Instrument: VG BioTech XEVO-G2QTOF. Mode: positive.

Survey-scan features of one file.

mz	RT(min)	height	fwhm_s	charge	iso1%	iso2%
151.037	6.22	1.1e2	2	-	-	-
639.182	6.22	1.6e2	2	-	-	-
295.230	6.22	1.5e2	2	-	-	-
139.989	6.23	2.1e2	2	-	-	-
1083.179	6.23	1.5e2	2	-	-	-
148.060	6.23	1.1e2	3	-	-	-
634.300	6.24	1.2e2	1	-	-	-
163.041	6.24	1.4e2	1	-	-	-
169.978	6.24	2.9e2	4	-	-	-
111.522	6.25	2.1e2	1	-	-	-
158.006	6.25	1.4e2	2	-	-	-
133.101	6.25	1.1e2	3	-	-	-
141.960	6.25	1.0e2	2	-	-	-
94.045	6.26	1.8e2	2	-	-	-
153.126	6.26	2.4e2	2	-	-	-
1082.457	6.26	1.9e2	3	-	-	-
295.224	6.26	1.6e2	4	-	-	-
195.996	6.26	1.2e2	5	-	-	-
185.148	6.26	1.0e2	3	-	-	-
154.989	6.26	1.8e2	2	-	-	-
130.046	6.26	1.2e2	2	-	-	-
223.168	6.26	1.0e2	4	-	-	-
186.958	6.29	2.5e2	4	-	-	-
1082.599	6.29	1.4e2	3	-	-	-
169.117	6.29	1.3e2	3	-	-	-
224.170	6.29	1.2e2	3	-	-	-
182.983	6.29	1.2e2	3	-	-	-
112.517	6.29	1.1e2	3	-	-	-
188.960	6.29	1.1e2	3	-	-	-
400.344	6.29	1.9e2	2	-	-	-
171.139	6.29	1.8e2	5	-	-	-
171.989	6.29	1.3e2	4	-	-	-
186.981	6.29	1.2e2	2	-	-	-
441.302	6.29	1.0e2	4	-	-	-
709.366	6.30	2.5e2	2	-	-	-
1262.865	6.30	2.2e2	3	-	-	-
184.989	6.30	2.6e2	1	-	-	-
510.194	6.30	1.3e2	1	-	-	-
90.502	6.30	1.0e2	2	-	-	-
423.286	6.31	2.2e2	3	1	28	-
400.358	6.31	2.1e2	2	-	-	-
184.980	6.33	1.8e2	4	-	-	-
141.986	6.33	1.2e2	4	-	-	-
156.990	6.33	1.1e2	2	-	-	-
570.243	6.34	1.6e2	2	-	-	-
111.520	6.34	2.1e2	3	-	-	-
526.205	6.34	1.5e2	3	-	-	-
163.038	6.35	1.4e2	3	-	-	-
184.985	6.35	2.4e2	3	-	-	-
566.142	6.35	1.7e2	2	-	-	-
219.173	6.35	1.5e2	3	-	-	-
188.955	6.35	1.1e2	2	-	-	-
573.263	6.35	1.0e2	3	-	-	-
158.002	6.36	1.8e2	8	-	-	-
1083.024	6.36	1.4e2	3	-	-	-
128.947	6.37	1.6e2	2	-	-	-
171.995	6.37	1.1e2	2	-	-	-
239.164	6.37	1.1e2	2	-	-	-
566.163	6.37	1.0e2	1	-	-	-
593.214	6.38	2.7e2	1	-	-	-
190.959	6.38	1.3e2	4	-	-	-
186.954	6.38	2.8e2	2	-	-	-
511.206	6.38	1.8e2	2	-	-	-
947.288	6.38	1.4e2	1	-	-	-
275.201	6.38	1.4e2	2	-	-	-
94.046	6.38	1.0e2	2	-	-	-
155.106	6.38	2.1e2	3	-	-	-
295.231	6.38	2.0e2	1	-	-	-
224.165	6.38	1.6e2	3	-	-	-
133.102	6.38	1.3e2	2	-	-	-
197.155	6.38	1.1e2	1	-	-	-
499.238	6.38	1.0e2	2	-	-	-
544.285	6.38	1.8e2	2	-	-	-
188.961	6.38	1.8e2	1	-	-	-
141.982	6.38	1.4e2	2	-	-	-
149.930	6.38	1.3e2	4	-	-	-
169.122	6.39	1.7e2	8	-	-	-
481.220	6.39	2.8e2	3	-	-	-
521.211	6.39	1.9e2	4	-	-	-
158.004	6.39	1.6e2	2	-	-	-
139.987	6.39	1.6e2	6	-	-	-
171.137	6.39	1.5e2	3	-	-	-
141.959	6.39	1.1e2	2	-	-	-
521.191	6.40	2.6e2	5	1	55	-
544.302	6.41	2.5e2	1	-	-	-
130.050	6.41	1.5e2	7	-	-	-
156.990	6.41	1.5e2	3	-	-	-
169.974	6.41	1.4e2	1	-	-	-
113.016	6.42	1.4e2	2	-	-	-
112.520	6.42	1.1e2	3	-	-	-
528.297	6.42	3.5e2	4	-	-	-
190.954	6.42	1.4e2	3	-	-	-
158.001	6.42	1.2e2	4	-	-	-
182.987	6.43	1.4e2	4	-	-	-
89.508	6.43	1.3e2	5	-	-	-
515.233	6.46	3.3e2	2	-	-	-
90.506	6.46	2.4e2	5	-	-	-
199.989	6.46	1.8e2	4	-	-	-
532.261	6.46	1.4e2	3	-	-	-
188.955	6.46	1.2e2	4	-	-	-
169.978	6.46	2.0e2	3	-	-	-
515.220	6.46	1.8e2	4	-	-	-
536.240	6.46	1.5e2	2	-	-	-
590.203	6.46	1.3e2	2	-	-	-
560.287	6.46	1.2e2	3	-	-	-
674.237	6.46	1.2e2	3	-	-	-
130.967	6.46	2.3e2	6	-	-	-
554.254	6.47	2.8e2	2	-	-	-
293.214	6.47	1.1e2	3	-	-	-
553.182	6.47	1.0e2	3	-	-	-
443.315	6.48	2.3e2	2	-	-	-
425.302	6.48	2.6e2	3	-	-	-
90.503	6.48	2.2e2	1	-	-	-
691.384	6.48	1.4e2	2	-	-	-
183.137	6.48	1.2e2	3	-	-	-
691.370	6.48	3.1e2	2	1	29	-
710.380	6.48	3.0e2	2	-	-	-
154.991	6.48	1.8e2	3	-	-	-
590.225	6.48	1.6e2	2	-	-	-
112.520	6.48	1.6e2	2	-	-	-
407.293	6.49	2.5e2	2	-	-	-
184.987	6.49	1.9e2	2	-	-	-
745.201	6.49	1.4e2	1	-	-	-
530.201	6.49	2.1e2	1	-	-	-
149.129	6.49	1.3e2	2	-	-	-
590.214	6.49	3.0e2	2	-	-	-
224.161	6.49	1.4e2	2	-	-	-
171.993	6.50	1.5e2	5	-	-	-
190.958	6.50	1.4e2	2	-	-	-
153.130	6.50	1.8e2	1	-	-	-
135.117	6.50	1.5e2	1	-	-	-
153.127	6.51	2.9e2	9	-	-	-
530.185	6.51	1.8e2	3	-	-	-
199.175	6.51	1.5e2	2	-	-	-
91.502	6.51	2.0e2	3	-	-	-
130.047	6.51	1.1e2	4	-	-	-
591.211	6.51	1.1e2	1	-	-	-
111.519	6.51	2.3e2	2	-	-	-
590.204	6.51	1.5e2	2	-	-	-
139.108	6.51	1.2e2	1	-	-	-
199.986	6.51	1.1e2	5	-	-	-
171.146	6.52	1.5e2	7	-	-	-
223.167	6.52	1.0e2	3	-	-	-
142.122	6.52	3.3e2	26	-	-	-
182.986	6.52	1.6e2	1	-	-	-
94.047	6.52	1.6e2	2	-	-	-
158.001	6.52	1.2e2	4	-	-	-
590.228	6.52	1.4e2	2	-	-	-
169.977	6.53	2.5e2	2	-	-	-
186.981	6.53	2.2e2	2	-	-	-
141.983	6.54	1.3e2	2	-	-	-
167.139	6.54	1.0e2	1	-	-	-
184.985	6.54	2.8e2	2	-	-	-
224.168	6.54	1.7e2	3	-	-	-
225.147	6.54	1.5e2	3	-	-	-
195.991	6.54	1.5e2	2	-	-	-
565.205	6.54	2.8e2	2	-	-	-
182.984	6.55	1.2e2	2	-	-	-
171.137	6.55	1.8e2	3	-	-	-
149.930	6.55	1.5e2	8	-	-	-
128.109	6.55	1.3e2	1	-	-	-
113.015	6.55	1.3e2	2	-	-	-
139.111	6.55	1.1e2	2	-	-	-
128.951	6.56	2.1e2	6	-	-	-
147.930	6.56	1.6e2	3	-	-	-
130.966	6.56	2.5e2	4	-	-	-
111.521	6.56	2.2e2	2	-	-	-
156.990	6.56	1.4e2	2	-	-	-
195.994	6.56	1.0e2	8	-	-	-
188.961	6.56	1.0e2	3	-	-	-
295.224	6.57	2.0e2	5	-	-	-
171.992	6.57	1.3e2	6	-	-	-
182.959	6.57	1.2e2	1	-	-	-
185.149	6.57	1.1e2	2	-	-	-
110.020	6.58	3.5e2	2	-	-	-
160.094	6.58	1.3e2	5	-	-	-
112.518	6.58	1.5e2	2	-	-	-
128.947	6.58	1.5e2	5	-	-	-
90.504	6.59	2.3e2	4	-	-	-
550.148	6.63	2.5e2	4	-	-	-
568.215	6.63	2.0e2	6	-	-	-
551.159	6.63	1.6e2	4	-	-	-
324.089	6.63	1.4e2	6	-	-	-
1021.397	6.63	1.4e2	4	-	-	-
332.079	6.63	1.2e2	5	-	-	-
1038.387	6.64	3.1e2	4	-	-	-
326.087	6.64	2.6e2	4	2	31	-
303.582	6.64	2.0e2	5	-	-	-
556.254	6.64	2.0e2	5	-	-	-
509.196	6.65	3.2e2	4	-	-	-
334.085	6.65	2.9e2	2	-	-	-
544.220	6.65	2.5e2	6	-	-	-
169.978	6.67	1.7e2	8	-	-	-
130.049	6.67	1.5e2	7	-	-	-
147.933	6.68	1.4e2	2	-	-	-
223.168	6.69	1.1e2	4	-	-	-
169.981	6.69	1.8e2	2	-	-	-
171.141	6.70	1.8e2	2	-	-	-
295.227	6.70	1.6e2	3	-	-	-
130.967	6.70	1.4e2	2	-	-	-
